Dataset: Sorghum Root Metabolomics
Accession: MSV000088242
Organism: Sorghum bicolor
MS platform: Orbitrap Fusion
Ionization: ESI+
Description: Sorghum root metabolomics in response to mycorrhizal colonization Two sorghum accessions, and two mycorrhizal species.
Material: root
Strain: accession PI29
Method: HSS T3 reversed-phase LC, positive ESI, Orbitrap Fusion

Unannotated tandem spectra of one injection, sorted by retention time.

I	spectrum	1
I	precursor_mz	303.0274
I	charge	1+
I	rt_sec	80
Mass       RA
172.9787   4
190.0049   4
190.9886   35
200.9731   9
218.9835   100
233.0107   36

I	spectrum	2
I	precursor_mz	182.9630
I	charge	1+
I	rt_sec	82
Mass       RA
105.0032   4
116.9881   7
134.9987   63
144.9832   7
153.0094   34
162.9937   100

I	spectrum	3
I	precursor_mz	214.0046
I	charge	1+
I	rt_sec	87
Mass       RA
134.9987   13
144.9824   11
153.0096   8
162.9934   91
165.9516   14
175.9360   11
190.9884   100
193.9465   41
208.9984   5

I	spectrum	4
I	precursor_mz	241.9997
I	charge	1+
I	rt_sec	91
Mass       RA
134.9985   11
153.0091   11
162.9935   28
190.9885   100
218.9834   94

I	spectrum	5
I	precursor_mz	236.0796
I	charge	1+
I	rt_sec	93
Mass       RA
149.0110   28
162.0427   100
177.0663   20

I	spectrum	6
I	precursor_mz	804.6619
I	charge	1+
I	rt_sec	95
Mass       RA
92.9168    4
122.9242   9
196.8685   15
212.8422   100
214.8391   5
264.8554   32
280.8299   60
296.8048   15
332.8441   17
348.8172   32
354.7751   7
356.7717   6
364.7900   13
372.7480   6
400.7697   5
410.7787   5
416.7415   18
690.2673   5

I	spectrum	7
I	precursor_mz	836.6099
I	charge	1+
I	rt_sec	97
Mass       RA
122.9242   9
212.8424   100
251.0314   6
264.8557   9
280.8298   71
296.8037   34
348.8169   26
364.7911   28

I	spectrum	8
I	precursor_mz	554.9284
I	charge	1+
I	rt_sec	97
Mass       RA
235.0566   70
251.0306   100
318.9384   14

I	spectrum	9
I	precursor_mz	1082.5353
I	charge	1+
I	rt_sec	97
Mass       RA
122.9241   68
123.8966   4
124.9224   8
148.0898   5
190.9117   20
206.8857   100
251.0301   17
252.8005   5
258.8989   13
274.8731   93
290.8474   73
339.9308   5
358.8334   9
426.8195   9
803.9940   5

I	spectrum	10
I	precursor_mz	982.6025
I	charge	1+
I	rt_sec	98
Mass       RA
122.9240   68
124.9223   5
190.9117   34
206.8647   6
206.8857   90
208.8841   7
251.0320   7
258.8991   21
274.8732   100
290.8474   42
292.8449   8
358.8359   6
442.7931   5

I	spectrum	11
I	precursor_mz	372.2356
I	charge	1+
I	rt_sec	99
Mass       RA
95.0599    35
154.1335   100
175.1185   6
198.1233   72

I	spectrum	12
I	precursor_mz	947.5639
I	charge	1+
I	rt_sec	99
Mass       RA
122.9240   62
124.9221   11
136.1000   4
190.9117   12
206.8856   100
208.8839   35
208.9722   36
222.9890   8
244.8997   5
251.0306   6
267.9894   4
274.8730   31
276.8710   7
290.8473   48
292.8453   21
292.9327   6
344.9986   18
918.8184   5

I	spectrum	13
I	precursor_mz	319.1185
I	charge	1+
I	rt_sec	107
Mass       RA
104.1066   38
136.0615   20
184.0638   100

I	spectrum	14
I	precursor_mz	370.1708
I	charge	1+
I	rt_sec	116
Mass       RA
86.0960    100
132.1015   52
173.5156   17

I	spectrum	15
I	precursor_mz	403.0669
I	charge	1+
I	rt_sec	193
Mass       RA
85.6287    5
89.8105    6
163.5665   6
173.4995   39
173.5184   35
195.0089   7
241.0138   100
249.2941   6

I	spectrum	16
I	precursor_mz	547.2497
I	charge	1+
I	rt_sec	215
Mass       RA
90.0545    12
184.0966   10
202.1071   19
220.1178   100

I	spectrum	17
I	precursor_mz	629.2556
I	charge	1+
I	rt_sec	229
Mass       RA
146.0598   7
188.0704   100
205.0972   12

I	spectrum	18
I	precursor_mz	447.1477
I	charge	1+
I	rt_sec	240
Mass       RA
86.0961    19
90.1048    5
173.0921   9
178.0455   5
186.9904   5
201.0870   7
208.8642   5
262.2479   5
285.0751   8
315.1076   6
375.8595   5
447.1474   100

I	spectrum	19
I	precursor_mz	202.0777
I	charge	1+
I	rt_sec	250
Mass       RA
86.0960    100
132.1012   12
184.8038   5

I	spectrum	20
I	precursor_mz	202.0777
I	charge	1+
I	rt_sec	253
Mass       RA
86.0960    100
132.1013   17
202.0783   4

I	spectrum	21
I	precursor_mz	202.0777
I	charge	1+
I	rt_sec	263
Mass       RA
86.0960    100
132.1018   12

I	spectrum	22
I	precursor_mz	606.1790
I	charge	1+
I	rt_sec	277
Mass       RA
113.9725   6
120.0987   6
185.0421   21
221.0412   19
246.0746   9
302.1938   7
383.0949   100
516.3282   6

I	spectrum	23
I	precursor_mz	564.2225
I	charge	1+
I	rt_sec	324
Mass       RA
115.0860   5
133.0967   7
160.0063   6
198.0218   100
252.0691   12
270.0798   45
384.1587   5
402.1695   5

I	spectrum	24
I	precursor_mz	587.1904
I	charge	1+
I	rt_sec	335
Mass       RA
146.0598   7
188.0704   100
205.0970   12

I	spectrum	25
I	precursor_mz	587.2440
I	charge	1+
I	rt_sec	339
Mass       RA
146.0594   9
173.4966   10
173.5153   29
188.0702   100
205.0964   11
239.5809   5

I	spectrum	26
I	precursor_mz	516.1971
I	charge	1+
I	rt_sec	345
Mass       RA
118.0647   7
146.0598   19
188.0706   100
205.0973   6

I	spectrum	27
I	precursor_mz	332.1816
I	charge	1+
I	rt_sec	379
Mass       RA
86.0965    100
93.0127    6
121.0351   5
187.1445   15
273.7218   6

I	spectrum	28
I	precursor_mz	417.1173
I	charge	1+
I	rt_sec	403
Mass       RA
86.0961    16
187.1075   17
255.0651   100

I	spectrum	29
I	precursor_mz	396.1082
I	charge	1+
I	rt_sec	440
Mass       RA
297.0760   8
309.0758   100
335.0918   42
351.0864   60
396.1075   25

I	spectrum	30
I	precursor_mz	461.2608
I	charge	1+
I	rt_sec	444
Mass       RA
86.0959    15
197.1277   11
215.1386   29
299.0545   6
299.0913   100
299.1298   4
